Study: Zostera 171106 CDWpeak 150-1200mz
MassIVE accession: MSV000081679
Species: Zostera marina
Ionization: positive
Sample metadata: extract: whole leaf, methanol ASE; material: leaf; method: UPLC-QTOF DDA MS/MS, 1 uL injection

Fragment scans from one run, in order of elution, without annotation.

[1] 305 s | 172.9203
153.058 (179), 154.053 (55), 154.094 (41), 154.992 (45), 155.974 (57), 158.001 (999), 159.009 (134), 168.997 (72)

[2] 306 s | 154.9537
153.995 (132), 154.045 (38), 154.076 (86), 154.121 (122), 154.946 (63), 154.961 (42), 154.991 (999), 155.040 (38), 155.051 (42), 155.076 (42), 155.084 (92), 155.109 (82), 155.121 (44), 155.130 (42), 155.160 (113)

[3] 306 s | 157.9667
156.989 (21), 157.051 (17), 157.083 (31), 157.105 (39), 158.001 (355), 158.041 (7), 158.059 (24), 158.070 (47), 158.095 (999), 158.153 (59)

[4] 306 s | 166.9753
149.985 (98), 150.056 (139), 152.041 (103), 155.965 (181), 155.975 (999)

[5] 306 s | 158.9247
157.999 (334), 158.006 (278), 158.057 (61), 158.071 (12), 158.095 (999), 158.153 (79), 158.164 (28), 158.955 (15), 158.966 (26), 159.007 (49), 159.075 (36), 159.101 (246), 159.112 (141), 159.121 (75), 159.160 (13)

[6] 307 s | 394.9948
167.032 (59), 193.013 (62), 201.067 (59), 221.021 (66), 225.029 (75), 234.877 (59), 248.937 (75), 289.016 (64), 300.131 (62), 310.832 (183), 313.092 (105), 313.848 (87), 315.072 (338), 315.091 (999), 316.094 (132), 316.798 (94), 320.806 (71), 338.873 (73), 355.293 (75), 356.946 (64), 357.060 (91), 377.135 (69)

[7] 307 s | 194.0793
151.949 (70), 151.979 (325), 152.960 (78), 152.968 (59), 152.978 (31), 152.994 (55), 153.013 (70), 153.023 (54), 153.033 (38), 153.944 (44), 153.958 (329), 154.963 (214), 154.989 (851), 155.974 (999), 156.964 (172), 156.977 (79), 156.984 (34), 157.007 (61), 179.993 (76)

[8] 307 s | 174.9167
152.977 (25), 155.088 (44), 157.001 (29), 158.001 (999), 158.086 (51), 158.095 (24), 158.963 (30), 158.999 (51), 159.110 (30)

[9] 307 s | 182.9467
154.859 (682), 155.117 (707), 164.155 (682), 165.987 (999), 167.012 (877)

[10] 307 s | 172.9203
151.028 (48), 155.976 (55), 158.004 (999), 158.095 (48), 158.964 (69), 159.108 (67), 159.115 (42), 161.087 (42), 170.003 (51)

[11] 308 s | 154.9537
153.964 (103), 153.989 (28), 153.996 (27), 154.070 (26), 154.080 (46), 154.090 (27), 154.103 (26), 154.127 (25), 154.988 (999), 155.083 (165), 155.103 (53), 155.111 (73), 155.121 (92), 155.131 (27), 155.156 (27)

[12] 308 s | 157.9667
156.985 (11), 156.996 (8), 157.089 (26), 157.097 (23), 157.105 (30), 158.003 (509), 158.038 (10), 158.075 (9), 158.097 (999), 158.145 (43), 158.153 (137)

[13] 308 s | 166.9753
149.991 (96), 153.982 (160), 155.974 (988), 155.981 (308), 156.972 (51), 163.860 (51), 166.977 (999)

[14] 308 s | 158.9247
154.059 (999), 155.829 (999)

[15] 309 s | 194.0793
151.973 (105), 151.979 (253), 152.965 (177), 152.977 (54), 152.988 (33), 153.008 (141), 153.035 (85), 153.950 (61), 153.959 (160), 153.970 (69), 153.983 (36), 154.953 (42), 154.968 (281), 154.991 (999), 155.974 (923), 156.924 (34), 156.963 (53), 156.972 (181), 156.991 (32), 178.994 (59)

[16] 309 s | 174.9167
149.988 (26), 155.841 (33), 158.002 (999), 158.960 (32), 159.002 (34), 159.008 (35), 159.080 (30), 159.109 (23), 161.122 (26), 173.078 (23)

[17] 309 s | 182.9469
150.090 (658), 151.069 (950), 159.967 (804), 164.034 (974), 169.010 (731), 177.091 (999), 178.119 (658)

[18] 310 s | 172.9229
158.001 (999), 158.965 (36), 159.105 (33), 160.878 (33)

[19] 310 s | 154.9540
152.182 (999)

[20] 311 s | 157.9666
155.023 (999), 155.146 (951)

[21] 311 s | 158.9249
155.128 (999)

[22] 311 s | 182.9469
153.091 (762), 164.156 (999), 165.168 (762), 167.087 (815), 168.068 (815), 168.204 (736)

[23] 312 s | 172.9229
149.993 (48), 152.969 (76), 153.058 (29), 154.037 (34), 157.084 (38), 158.001 (999), 158.958 (35), 171.113 (28)

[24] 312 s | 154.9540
152.069 (999)

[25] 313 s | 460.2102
160.141 (52), 178.984 (70), 199.134 (999), 200.130 (91), 225.111 (37), 243.028 (70), 243.161 (38), 249.053 (38), 252.820 (47), 272.092 (55), 291.868 (53), 295.074 (50), 299.074 (50), 307.750 (62), 314.795 (40), 343.172 (40), 390.341 (79), 402.192 (44), 419.708 (46), 421.322 (40), 421.341 (59), 450.343 (43)

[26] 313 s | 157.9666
156.985 (11), 157.001 (26), 157.078 (25), 157.086 (23), 157.095 (46), 157.105 (32), 157.132 (16), 158.002 (471), 158.039 (26), 158.095 (999), 158.118 (8), 158.154 (38)

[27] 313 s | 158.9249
157.999 (187), 158.006 (116), 158.096 (999), 158.149 (89), 158.158 (24), 158.954 (11), 158.967 (20), 158.988 (10), 159.004 (15), 159.011 (13), 159.037 (10), 159.077 (10), 159.087 (38), 159.105 (71), 159.117 (51), 159.163 (40)

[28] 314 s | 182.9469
151.077 (849), 153.012 (999), 155.085 (843), 159.127 (490), 159.968 (490), 160.916 (490), 165.057 (861), 179.129 (764)

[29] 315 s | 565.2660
547.311 (999), 548.316 (257), 549.323 (62), 565.269 (89)

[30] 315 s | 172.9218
155.060 (35), 156.140 (113), 157.063 (48), 157.106 (30), 157.997 (366), 158.004 (999), 158.057 (38), 158.104 (34), 159.013 (32), 160.105 (32)

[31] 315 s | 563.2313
199.129 (28), 365.155 (23), 547.310 (999), 548.291 (61), 548.319 (289), 549.311 (21)

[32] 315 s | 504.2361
184.145 (21), 199.133 (999), 200.149 (21), 317.257 (25), 331.180 (47), 422.138 (40), 422.158 (43), 435.396 (26), 453.409 (22)

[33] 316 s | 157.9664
156.994 (18), 157.032 (10), 157.061 (11), 157.072 (21), 157.084 (51), 157.104 (37), 158.004 (527), 158.033 (11), 158.097 (999), 158.152 (149)

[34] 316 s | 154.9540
154.011 (48), 154.030 (164), 154.089 (139), 154.165 (37), 154.990 (999), 155.060 (41), 155.078 (116), 155.088 (37), 155.106 (124), 155.118 (37)

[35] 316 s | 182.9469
150.031 (428), 153.962 (357), 165.062 (595), 167.148 (404), 168.218 (999), 182.948 (476)

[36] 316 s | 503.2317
199.133 (999), 209.833 (43), 214.107 (41), 232.133 (51), 234.084 (64), 253.866 (50), 308.237 (124), 317.095 (38), 331.804 (40), 356.047 (59), 362.766 (41), 378.757 (51), 381.117 (56), 382.140 (42), 389.446 (51), 405.763 (64), 406.768 (37), 422.150 (118), 424.138 (78), 427.246 (75), 492.312 (43), 503.226 (56)

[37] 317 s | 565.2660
199.122 (39), 199.134 (68), 199.141 (47), 318.010 (37), 344.148 (32), 441.797 (33), 510.900 (35), 547.314 (999), 548.281 (35), 548.315 (143), 548.338 (46)

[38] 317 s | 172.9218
149.966 (67), 152.049 (58), 153.950 (78), 154.973 (58), 154.991 (109), 157.087 (92), 157.997 (715), 158.004 (999), 171.022 (70)

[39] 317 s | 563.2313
204.156 (97), 275.078 (88), 287.091 (76), 292.227 (88), 296.312 (94), 321.936 (97), 368.294 (73), 375.191 (149), 381.941 (73), 420.211 (94), 439.694 (176), 439.824 (97), 440.908 (79), 454.434 (313), 471.748 (134), 547.304 (999), 547.327 (725), 547.354 (149), 548.321 (732), 548.395 (82), 550.972 (76), 560.969 (88)

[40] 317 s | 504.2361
199.132 (999), 221.961 (44), 252.825 (66), 270.974 (46), 306.792 (52), 344.141 (67), 366.014 (43), 368.006 (40), 381.122 (188), 382.136 (47), 383.117 (80), 384.108 (66), 390.804 (41), 392.318 (44), 402.000 (41), 419.778 (43), 422.155 (67), 423.746 (44), 425.138 (55), 426.786 (54), 434.091 (41), 466.733 (96)

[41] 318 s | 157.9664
150.100 (999), 156.027 (827)

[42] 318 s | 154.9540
153.959 (53), 153.995 (178), 154.002 (74), 154.062 (88), 154.080 (356), 154.121 (50), 154.971 (127), 154.980 (192), 154.991 (999), 155.046 (53), 155.081 (48), 155.112 (53), 155.127 (289), 155.158 (82)

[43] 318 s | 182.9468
153.996 (999)

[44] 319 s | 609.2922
150.135 (53), 207.089 (36), 267.000 (42), 285.081 (49), 299.934 (45), 306.122 (50), 331.189 (35), 341.282 (39), 393.142 (34), 409.133 (73), 423.845 (58), 445.196 (60), 470.333 (47), 511.985 (34), 514.097 (36), 524.932 (35), 563.162 (35), 583.602 (42), 591.336 (999), 592.247 (65), 592.337 (45), 592.358 (40)

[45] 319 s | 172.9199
153.025 (57), 154.022 (46), 155.090 (46), 157.974 (116), 158.000 (999), 158.961 (53), 159.102 (88)

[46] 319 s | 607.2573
192.216 (74), 199.142 (74), 221.082 (64), 251.145 (64), 327.254 (64), 331.151 (61), 346.965 (74), 379.839 (79), 409.188 (64), 471.665 (92), 472.765 (102), 477.998 (117), 521.305 (125), 566.951 (64), 591.335 (999), 591.353 (391), 592.298 (82), 592.333 (294), 592.351 (332), 592.365 (165), 597.255 (76), 599.750 (76)

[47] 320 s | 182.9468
150.005 (357), 155.089 (385), 157.100 (357), 159.976 (999), 162.057 (414), 167.986 (585), 168.983 (343), 178.133 (685)

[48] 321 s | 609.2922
155.069 (175), 191.032 (182), 199.131 (486), 223.140 (228), 257.054 (372), 257.968 (175), 301.071 (516), 329.071 (197), 339.045 (228), 400.984 (288), 401.990 (175), 413.406 (197), 435.345 (182), 448.113 (433), 464.992 (175), 510.359 (372), 519.015 (213), 538.342 (220), 567.426 (372), 591.339 (999), 591.361 (311), 609.294 (622)

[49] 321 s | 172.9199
152.082 (111), 154.041 (48), 155.063 (40), 155.076 (71), 155.090 (40), 158.002 (999), 159.017 (62), 159.078 (42)

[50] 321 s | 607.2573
202.079 (242), 255.067 (535), 318.932 (232), 329.078 (232), 361.419 (495), 368.389 (252), 375.246 (484), 402.989 (242), 409.182 (232), 425.054 (232), 436.958 (262), 465.655 (283), 486.748 (313), 487.037 (242), 507.854 (242), 509.670 (272), 529.016 (252), 550.073 (414), 550.955 (313), 580.201 (404), 591.332 (999), 602.559 (303)

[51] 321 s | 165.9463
155.974 (999)

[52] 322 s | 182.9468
153.996 (397), 167.145 (397), 168.011 (373), 170.074 (590), 175.044 (361), 178.987 (999)

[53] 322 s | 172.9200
152.077 (72), 154.967 (59), 155.085 (72), 155.978 (54), 156.136 (56), 157.998 (723), 158.007 (999), 160.097 (67)

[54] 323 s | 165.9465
155.969 (999)

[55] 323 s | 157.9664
156.080 (999)

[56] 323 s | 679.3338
163.038 (868), 191.124 (257), 224.142 (306), 286.056 (269), 286.822 (257), 287.050 (999), 287.063 (660), 287.076 (257), 288.064 (599), 291.093 (367), 319.870 (294), 366.997 (618), 367.013 (336), 423.765 (306), 437.090 (807), 470.729 (269), 472.914 (465), 500.716 (343), 503.724 (294), 517.038 (514), 547.716 (330), 593.059 (391)

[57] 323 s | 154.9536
153.955 (208), 153.992 (100), 154.053 (63), 154.067 (50), 154.074 (52), 154.126 (50), 154.140 (47), 154.991 (999), 155.051 (121), 155.083 (166), 155.093 (345), 155.109 (63), 155.123 (61), 155.131 (79), 155.156 (63)

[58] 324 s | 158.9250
152.962 (999)

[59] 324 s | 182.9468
151.072 (714), 153.011 (666), 155.113 (737), 167.114 (761), 176.916 (999)

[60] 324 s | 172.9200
152.103 (57), 158.004 (999), 158.094 (85), 158.966 (81), 159.005 (105), 159.109 (67), 168.864 (67)

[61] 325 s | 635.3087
199.139 (458), 266.092 (291), 310.327 (291), 384.005 (389), 385.755 (291), 402.835 (319), 405.879 (278), 413.363 (291), 421.317 (305), 422.830 (333), 425.984 (278), 448.178 (305), 448.870 (305), 516.047 (291), 516.798 (999), 538.386 (458), 542.994 (319), 556.283 (291), 564.189 (347), 593.178 (333), 601.030 (291), 603.137 (291)

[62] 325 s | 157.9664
157.080 (24), 157.088 (14), 157.104 (46), 158.001 (500), 158.055 (8), 158.096 (999), 158.154 (204)

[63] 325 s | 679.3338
152.053 (999), 177.080 (488), 183.074 (999), 201.130 (488), 215.151 (488), 247.180 (767), 282.283 (813), 299.204 (488), 303.840 (488), 306.876 (650), 315.168 (627), 407.046 (581), 421.979 (767), 443.924 (581), 448.919 (534), 472.805 (720), 483.754 (557), 520.080 (557), 552.654 (697), 561.894 (674), 567.682 (743), 600.138 (557)
